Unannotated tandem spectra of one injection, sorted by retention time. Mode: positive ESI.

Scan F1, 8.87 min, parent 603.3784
peak_mz	I(rel) [%]
89.061	3.13
133.088	4.75
311.298	78.12
312.300	17.21
601.431	3.21
603.378	100.00

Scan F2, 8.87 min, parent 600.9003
peak_mz	I(rel) [%]
89.060	4.18
133.087	7.74
177.114	4.07
311.298	100.00
312.301	22.17

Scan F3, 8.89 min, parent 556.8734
peak_mz	I(rel) [%]
89.060	5.10
133.087	4.44
311.297	100.00
312.301	22.17

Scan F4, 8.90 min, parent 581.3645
peak_mz	I(rel) [%]
89.060	4.87
133.087	6.17
311.297	100.00
312.300	22.13
581.364	20.41

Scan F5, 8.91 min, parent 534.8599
peak_mz	I(rel) [%]
89.060	4.78
133.087	4.69
311.297	100.00
312.301	23.68

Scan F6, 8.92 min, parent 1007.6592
peak_mz	I(rel) [%]
133.087	0.83
311.297	7.33
312.301	5.73
313.303	1.09
1003.707	1.33
1004.709	1.04
1007.659	100.00

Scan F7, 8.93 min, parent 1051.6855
peak_mz	I(rel) [%]
89.060	2.36
133.086	3.39
177.114	3.36
311.297	31.84
312.300	12.63
313.304	2.02
919.606	2.12
1048.732	1.70
1051.686	100.00

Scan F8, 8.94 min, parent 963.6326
peak_mz	I(rel) [%]
133.087	0.77
311.298	6.89
312.301	5.06
313.304	1.06
959.678	1.01
960.681	0.77
963.632	100.00

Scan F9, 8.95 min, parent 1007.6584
peak_mz	I(rel) [%]
89.060	2.40
133.087	6.13
177.114	3.31
311.297	47.02
312.301	13.24
313.304	2.38
1007.658	100.00

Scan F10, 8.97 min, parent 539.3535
peak_mz	I(rel) [%]
89.061	2.53
311.298	50.59
312.300	12.67
537.338	5.54
537.839	2.12
539.354	100.00

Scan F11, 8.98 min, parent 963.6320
peak_mz	I(rel) [%]
89.060	4.20
133.087	13.67
177.113	7.56
311.298	100.00
312.301	23.11
963.632	67.38

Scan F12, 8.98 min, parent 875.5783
peak_mz	I(rel) [%]
311.297	4.29
312.301	3.86
313.304	0.94
875.579	100.00

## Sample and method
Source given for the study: food metagenome
MS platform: maXis
Preparation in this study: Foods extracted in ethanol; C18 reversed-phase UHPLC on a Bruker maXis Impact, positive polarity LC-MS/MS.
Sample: dose: 10x dilution; material: food; method: C18 RP-UHPLC, positive mode, maXis Impact; extract: ethanol
Title: FOOD Project - Plate 1
Tags: Global FoodOmics, plate_1, simple and complex
